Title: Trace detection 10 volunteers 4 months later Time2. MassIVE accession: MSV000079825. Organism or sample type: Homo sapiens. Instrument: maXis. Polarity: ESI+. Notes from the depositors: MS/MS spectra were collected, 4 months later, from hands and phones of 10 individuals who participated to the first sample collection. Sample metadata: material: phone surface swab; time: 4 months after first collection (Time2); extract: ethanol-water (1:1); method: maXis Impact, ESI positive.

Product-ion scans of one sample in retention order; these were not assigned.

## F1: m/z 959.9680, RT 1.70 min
959.963; 100 / 957.997; 43 / 949.976; 32 / 948.646; 17 / 921.999; 30 / 914.882; 18 / 902.004; 25 / 834.892; 22 /
826.986; 24 / 825.992; 39 / 816.864; 14 / 812.593; 65 / 779.771; 33 / 713.959; 33 / 693.512; 37 / 677.914; 31 /
647.104; 28 / 624.368; 48 / 612.668; 42 / 574.927; 50 / 525.977; 33 / 495.987; 33 / 492.046; 53 / 490.973; 22 /
482.998; 45 / 482.941; 24 / 449.792; 42 / 440.061; 49 / 437.069; 29 / 430.004; 16 / 319.937; 38 / 268.918; 35 /
152.997; 47

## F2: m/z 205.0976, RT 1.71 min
199.062; 41 / 188.071; 100 / 182.979; 29 / 181.954; 56 / 176.018; 38 / 165.057; 29 / 158.967; 30 / 151.053; 43 /
146.958; 31 / 146.064; 41 / 111.043; 34

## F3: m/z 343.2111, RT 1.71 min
341.064; 41 / 327.165; 40 / 327.057; 14 / 320.992; 49 / 317.110; 8 / 307.180; 21 / 303.078; 33 / 267.055; 14 /
262.115; 28 / 245.073; 25 / 221.110; 12 / 219.798; 15 / 217.101; 50 / 199.064; 32 / 194.164; 34 / 184.105; 40 /
183.097; 55 / 181.051; 36 / 168.033; 33 / 163.079; 100 / 111.043; 15 / 105.033; 34

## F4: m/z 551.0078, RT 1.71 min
545.960; 42 / 540.004; 36 / 538.502; 39 / 537.976; 100 / 537.502; 37 / 536.992; 47 / 528.523; 36 / 527.998; 41 /
526.990; 55 / 521.000; 56 / 507.493; 47 / 496.994; 20 / 475.921; 23 / 474.806; 44 / 471.019; 25 / 451.474; 35 /
447.129; 23 / 419.006; 44 / 389.033; 32 / 376.010; 34 / 337.100; 39 / 332.972; 30 / 325.102; 35 / 321.923; 38 /
313.985; 53 / 309.091; 33 / 236.950; 44 / 235.055; 42 / 217.042; 49 / 205.013; 45 / 199.036; 27 / 149.062; 46 /
133.976; 42 / 125.065; 21 / 119.959; 23 / 115.961; 43

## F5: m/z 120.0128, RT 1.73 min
120.012; 100 / 118.042; 44 / 116.974; 39 / 110.037; 37 / 109.043; 47 / 101.951; 48 / 100.961; 36 / 88.020; 39 /
84.963; 36 / 78.981; 27

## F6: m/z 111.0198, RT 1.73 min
109.047; 73 / 100.019; 74 / 99.014; 81 / 97.030; 81 / 91.027; 66 / 88.020; 48 / 87.004; 100 / 79.022; 95

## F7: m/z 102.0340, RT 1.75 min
100.030; 15 / 97.028; 17 / 96.014; 11 / 88.023; 100 / 87.966; 19 / 87.899; 7 / 84.963; 26 / 79.019; 81

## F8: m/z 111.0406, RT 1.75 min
106.032; 65 / 100.035; 100 / 100.013; 97 / 99.014; 54 / 97.028; 63 / 91.006; 86 / 88.022; 69 / 87.003; 41

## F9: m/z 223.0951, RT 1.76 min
223.092; 100 / 214.924; 23 / 211.055; 38 / 210.911; 21 / 209.011; 36 / 207.102; 28 / 205.085; 29 / 199.978; 27 /
198.962; 46 / 193.948; 34 / 184.106; 16 / 182.124; 42 / 171.034; 39 / 165.090; 22 / 164.942; 29 / 159.972; 28 /
155.938; 30 / 142.963; 23 / 141.957; 39 / 130.964; 25 / 111.043; 24 / 97.966; 18 / 84.961; 30

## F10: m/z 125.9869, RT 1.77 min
125.990; 40 / 115.047; 37 / 102.964; 35 / 91.031; 41 / 84.960; 100

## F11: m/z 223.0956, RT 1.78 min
223.094; 100 / 213.070; 28 / 207.139; 25 / 206.120; 20 / 184.109; 24 / 183.985; 11 / 183.092; 15 / 166.084; 14 /
164.076; 21 / 160.976; 18 / 159.968; 23 / 149.057; 17 / 141.959; 24 / 123.078; 19 / 119.047; 17 / 109.068; 22

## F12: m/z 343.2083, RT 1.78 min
341.189; 20 / 338.994; 5 / 338.925; 9 / 327.197; 21 / 321.195; 13 / 316.097; 17 / 313.315; 23 / 295.199; 18 /
281.136; 20 / 265.026; 5 / 241.877; 19 / 223.091; 17 / 217.092; 14 / 215.018; 15 / 213.922; 15 / 184.109; 16 /
183.168; 3 / 183.099; 100 / 181.084; 17 / 165.087; 17 / 163.084; 23 / 143.108; 19

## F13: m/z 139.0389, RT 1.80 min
139.040; 100 / 124.052; 39 / 111.043; 38 / 108.013; 32

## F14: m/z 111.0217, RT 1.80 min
106.036; 100 / 102.035; 73 / 100.011; 83 / 99.012; 67 / 97.030; 75 / 91.998; 25 / 88.022; 88 / 83.045; 58 /
79.018; 81

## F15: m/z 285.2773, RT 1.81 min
285.280; 100 / 268.967; 25 / 268.918; 22 / 267.263; 22 / 261.992; 36 / 247.825; 51 / 246.861; 26 / 245.070; 26 /
243.235; 34 / 241.129; 7 / 238.020; 24 / 235.085; 26 / 234.820; 23 / 227.158; 20 / 227.125; 21 / 225.114; 24 /
225.078; 41 / 202.893; 28 / 197.137; 26 / 195.166; 19 / 139.111; 34 / 139.017; 34 / 123.010; 32 / 113.064; 30 /
109.099; 38 / 82.027; 33

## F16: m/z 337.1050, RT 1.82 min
335.176; 70 / 319.197; 53 / 315.040; 77 / 312.185; 56 / 295.039; 56 / 270.932; 44 / 266.957; 76 / 259.072; 68 /
245.038; 61 / 240.996; 23 / 240.104; 77 / 233.084; 56 / 224.097; 50 / 223.094; 92 / 219.208; 71 / 208.143; 85 /
200.144; 71 / 191.079; 17 / 183.092; 100 / 139.068; 61

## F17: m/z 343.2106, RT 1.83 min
341.266; 17 / 331.013; 15 / 323.868; 11 / 316.062; 16 / 312.755; 9 / 305.846; 14 / 284.157; 21 / 282.104; 3 /
258.893; 19 / 258.058; 12 / 235.082; 18 / 228.047; 9 / 228.017; 15 / 206.135; 7 / 203.069; 14 / 197.014; 18 /
186.137; 4 / 184.206; 7 / 184.102; 12 / 183.219; 4 / 183.099; 100 / 181.089; 14 / 163.073; 46 / 147.083; 14 /
143.998; 12 / 114.092; 14 / 113.057; 14 / 111.918; 13 / 106.034; 17 / 105.032; 15

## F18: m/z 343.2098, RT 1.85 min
327.209; 10 / 298.770; 8 / 297.220; 6 / 296.103; 10 / 295.107; 13 / 283.148; 9 / 276.851; 8 / 273.115; 14 /
273.076; 15 / 267.764; 6 / 247.083; 14 / 246.980; 9 / 237.082; 16 / 211.177; 17 / 210.079; 15 / 201.105; 10 /
199.070; 15 / 193.043; 14 / 185.047; 7 / 184.100; 10 / 183.099; 100 / 181.092; 17 / 181.055; 13 / 173.049; 12 /
163.075; 42 / 155.072; 10 / 151.987; 12 / 123.045; 11 / 105.035; 13 / 94.071; 12

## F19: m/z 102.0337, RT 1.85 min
100.031; 17 / 99.896; 13 / 97.028; 49 / 92.008; 25 / 91.028; 37 / 88.023; 100 / 84.968; 19 / 83.084; 19 /
82.018; 24 / 79.018; 40

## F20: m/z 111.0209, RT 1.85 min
109.087; 20 / 104.037; 97 / 100.020; 92 / 99.011; 93 / 97.028; 100 / 96.876; 61 / 90.012; 76 / 88.026; 76 /
87.007; 86 / 79.020; 91

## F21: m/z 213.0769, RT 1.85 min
211.105; 28 / 187.056; 37 / 185.026; 35 / 184.020; 11 / 180.038; 44 / 177.089; 44 / 172.989; 50 / 171.094; 21 /
169.086; 29 / 168.067; 36 / 167.069; 26 / 166.962; 26 / 163.073; 42 / 153.056; 29 / 151.034; 47 / 143.995; 42 /
136.077; 46 / 135.048; 48 / 133.024; 35 / 127.024; 36 / 125.987; 60 / 109.104; 43 / 107.049; 29 / 95.088; 33 /
84.961; 100

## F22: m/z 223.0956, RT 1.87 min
223.093; 100 / 212.135; 22 / 209.803; 5 / 207.142; 10 / 206.103; 14 / 205.116; 18 / 205.087; 16 / 203.006; 18 /
201.026; 16 / 199.174; 25 / 189.128; 19 / 183.100; 22 / 181.094; 16 / 179.081; 20 / 159.027; 19 / 155.077; 21 /
153.088; 19 / 149.016; 13 / 141.951; 17 / 108.991; 20 / 107.047; 18 / 105.037; 17 / 97.991; 20 / 90.056; 16 /
89.967; 22 / 84.955; 16

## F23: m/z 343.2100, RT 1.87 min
341.288; 14 / 341.252; 8 / 320.928; 13 / 318.036; 12 / 315.061; 5 / 307.132; 11 / 281.126; 7 / 275.254; 8 /
265.081; 7 / 238.100; 6 / 211.093; 11 / 209.051; 9 / 189.051; 12 / 186.779; 5 / 184.104; 11 / 183.099; 100 /
183.025; 7 / 182.084; 12 / 181.081; 6 / 163.076; 18 / 119.097; 11 / 107.084; 10 / 105.033; 11 / 100.981; 7

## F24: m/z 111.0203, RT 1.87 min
109.019; 97 / 107.996; 35 / 104.998; 68 / 100.069; 17 / 100.031; 30 / 99.018; 97 / 97.028; 100 / 88.024; 80 /
88.005; 75 / 87.002; 83

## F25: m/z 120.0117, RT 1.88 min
120.009; 100 / 109.039; 41 / 97.001; 42

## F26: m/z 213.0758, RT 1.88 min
205.079; 55 / 203.057; 56 / 197.132; 62 / 191.062; 51 / 185.077; 58 / 185.028; 37 / 172.038; 60 / 171.110; 28 /
170.117; 61 / 168.948; 33 / 168.008; 41 / 166.952; 41 / 162.008; 33 / 155.097; 48 / 155.069; 40 / 151.076; 40 /
151.035; 91 / 142.999; 16 / 136.083; 68 / 127.993; 24 / 125.989; 100 / 124.116; 42 / 110.031; 37 / 105.035; 71 /
104.865; 28 / 97.993; 40 / 97.119; 19 / 84.957; 42

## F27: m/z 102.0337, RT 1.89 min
100.035; 20 / 98.025; 20 / 97.026; 29 / 91.029; 33 / 90.010; 17 / 88.024; 92 / 80.019; 8 / 79.018; 100

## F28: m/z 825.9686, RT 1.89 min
825.963; 100 / 822.019; 15 / 768.525; 11 / 737.479; 21 / 695.946; 14 / 693.933; 12 / 693.920; 20 / 676.071; 16 /
632.606; 11 / 615.074; 15 / 583.904; 12 / 583.885; 14 / 581.934; 18 / 564.028; 14 / 562.918; 17 / 519.929; 19 /
479.287; 13 / 471.792; 17 / 467.944; 15 / 441.537; 21 / 422.968; 13 / 411.936; 18 / 385.001; 16 / 381.992; 14 /
357.906; 12 / 339.893; 19 / 337.903; 16 / 324.919; 19 / 320.846; 18 / 279.953; 13 / 268.876; 20 / 266.889; 11 /
254.128; 16 / 250.911; 18 / 248.892; 13 / 223.095; 19

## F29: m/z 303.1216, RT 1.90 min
301.165; 19 / 301.138; 36 / 285.124; 30 / 275.059; 20 / 269.111; 18 / 267.130; 16 / 264.090; 22 / 263.903; 18 /
262.992; 15 / 262.054; 30 / 261.152; 24 / 261.069; 31 / 258.032; 28 / 255.033; 21 / 249.024; 17 / 245.070; 36 /
243.039; 24 / 239.026; 26 / 228.047; 27 / 215.132; 7 / 210.143; 22 / 210.088; 38 / 194.991; 23 / 181.054; 32 /
179.065; 25 / 172.803; 11 / 159.135; 19 / 151.076; 30 / 143.109; 23 / 141.094; 7 / 138.176; 15 / 138.062; 35 /
137.172; 12 / 137.061; 100

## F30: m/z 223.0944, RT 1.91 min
223.095; 100 / 212.925; 10 / 210.056; 12 / 202.044; 12 / 201.004; 13 / 199.045; 14 / 197.065; 13 / 195.128; 3 /
184.013; 16 / 182.985; 13 / 167.065; 12 / 161.089; 10 / 159.970; 13 / 158.018; 15 / 146.934; 8 / 141.956; 13 /
116.007; 19 / 97.985; 11 / 97.972; 8 / 83.087; 13

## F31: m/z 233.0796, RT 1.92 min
233.076; 100 / 229.993; 40 / 215.143; 54 / 209.060; 26 / 199.126; 23 / 186.958; 42 / 186.143; 32 / 181.979; 40 /
179.099; 31 / 165.013; 26 / 163.939; 30 / 157.013; 47 / 153.093; 44 / 150.104; 42 / 149.054; 42 / 145.932; 35 /
144.091; 33 / 124.974; 38 / 105.026; 35

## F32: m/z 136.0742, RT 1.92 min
136.073; 100 / 89.939; 28

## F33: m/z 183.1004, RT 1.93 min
183.098; 100 / 180.019; 5 / 175.076; 7 / 169.018; 8 / 167.044; 7 / 165.091; 17 / 163.926; 7 / 161.976; 9 /
161.084; 9 / 159.995; 5 / 159.971; 13 / 155.103; 10 / 151.999; 5 / 149.035; 5 / 143.960; 11 / 141.959; 12 /
140.993; 5 / 139.076; 6 / 127.979; 5 / 126.964; 5 / 125.072; 7 / 125.064; 6 / 124.092; 6 / 123.082; 13 /
119.088; 6 / 116.970; 6 / 114.952; 6 / 113.024; 6 / 111.083; 6 / 109.099; 6 / 99.981; 5 / 99.044; 7 /
97.966; 9 / 85.065; 7 / 82.026; 6 / 80.064; 9

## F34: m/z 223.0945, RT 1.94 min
223.094; 100 / 212.864; 10 / 212.080; 29 / 210.888; 10 / 210.045; 25 / 209.097; 15 / 205.082; 18 / 204.063; 23 /
194.844; 20 / 183.096; 17 / 182.985; 33 / 180.947; 20 / 177.038; 23 / 170.909; 11 / 151.039; 19 / 136.990; 13 /
134.941; 19 / 113.064; 32 / 101.947; 4 / 97.970; 14 / 91.056; 19

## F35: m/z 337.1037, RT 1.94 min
337.103; 100 / 335.220; 30 / 331.216; 20 / 329.216; 42 / 321.052; 32 / 313.072; 25 / 295.915; 5 / 279.217; 25 /
277.839; 39 / 225.075; 34 / 217.987; 30 / 216.913; 34 / 206.098; 26 / 185.080; 32 / 179.099; 10 / 172.950; 46 /
169.997; 14 / 169.025; 39 / 156.816; 13 / 155.022; 23 / 137.061; 40

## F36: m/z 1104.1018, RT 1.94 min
1037.974; 21 / 995.403; 10 / 977.961; 10 / 943.996; 14 / 919.922; 12 / 869.986; 11 / 860.771; 14 / 845.564; 22 /
838.986; 10 / 812.928; 11 / 790.775; 12 / 781.333; 14 / 708.736; 15 / 704.488; 15 / 636.983; 10 / 625.991; 15 /
507.183; 12 / 501.164; 11 / 492.478; 15 / 481.717; 14 / 457.056; 12 / 443.932; 13 / 397.118; 18 / 395.787; 16 /
348.135; 16 / 301.107; 13 / 300.837; 16 / 265.010; 19 / 197.084; 13 / 195.016; 20 / 185.120; 19 / 184.100; 37 /
183.098; 100 / 182.098; 23 / 181.079; 20 / 179.070; 13

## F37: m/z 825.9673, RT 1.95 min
825.965; 100 / 822.026; 15 / 784.848; 17 / 768.448; 21 / 767.984; 18 / 720.093; 17 / 694.954; 19 / 693.938; 20 /
682.591; 27 / 681.084; 15 / 673.951; 28 / 669.196; 20 / 669.103; 21 / 610.158; 17 / 590.880; 16 / 581.933; 30 /
577.044; 24 / 575.601; 15 / 561.950; 15 / 535.113; 17 / 532.506; 22 / 526.982; 18 / 451.905; 21 / 429.484; 23 /
421.953; 31 / 415.928; 22 / 381.117; 21 / 372.944; 22 / 313.047; 22 / 305.916; 19 / 274.868; 31 / 263.906; 22 /
253.012; 24 / 245.889; 37 / 184.999; 23 / 170.992; 14

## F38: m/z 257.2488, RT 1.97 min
257.250; 87 / 252.949; 37 / 250.077; 65 / 245.132; 37 / 239.087; 63 / 223.168; 29 / 223.146; 57 / 217.010; 41 /
213.113; 27 / 211.067; 44 / 199.053; 44 / 197.129; 24 / 197.079; 46 / 197.042; 29 / 191.137; 30 / 187.023; 11 /
181.081; 35 / 163.076; 43 / 139.106; 28 / 137.020; 42 / 125.136; 45 / 123.109; 47 / 114.092; 100 / 99.114; 33 /
93.068; 31 / 89.059; 56

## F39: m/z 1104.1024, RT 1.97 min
1042.204; 25 / 1027.887; 14 / 1012.155; 12 / 1011.098; 18 / 995.201; 10 / 977.930; 18 / 946.869; 10 / 946.073; 17 /
944.990; 26 / 943.988; 15 / 899.925; 18 / 882.008; 14 / 873.235; 12 / 873.029; 15 / 863.003; 23 / 838.155; 11 /
827.032; 18 / 819.124; 13 / 791.866; 20 / 724.565; 27 / 672.747; 21 / 670.607; 14 / 642.026; 12 / 640.408; 25 /
477.107; 12 / 476.846; 17 / 476.103; 10 / 443.035; 17 / 403.065; 21 / 337.091; 21 / 260.943; 18 / 199.095; 28 /
185.077; 25 / 183.099; 100 / 182.893; 9 / 181.087; 54

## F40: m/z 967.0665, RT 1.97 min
952.002; 28 / 923.029; 15 / 922.126; 11 / 922.014; 100 / 853.761; 10 / 809.362; 15 / 789.985; 13 / 755.077; 18 /
739.469; 14 / 735.977; 20 / 734.822; 15 / 733.361; 16 / 695.195; 18 / 685.959; 24 / 681.151; 14 / 680.113; 21 /
678.998; 18 / 677.997; 20 / 561.648; 10 / 558.008; 14 / 545.954; 13 / 545.833; 16 / 521.986; 19 / 515.093; 25 /
507.111; 26 / 475.986; 21 / 453.968; 15 / 401.034; 18 / 383.089; 24 / 299.923; 25 / 298.048; 19 / 285.003; 23 /
282.988; 22 / 277.985; 28 / 273.112; 31 / 241.092; 20
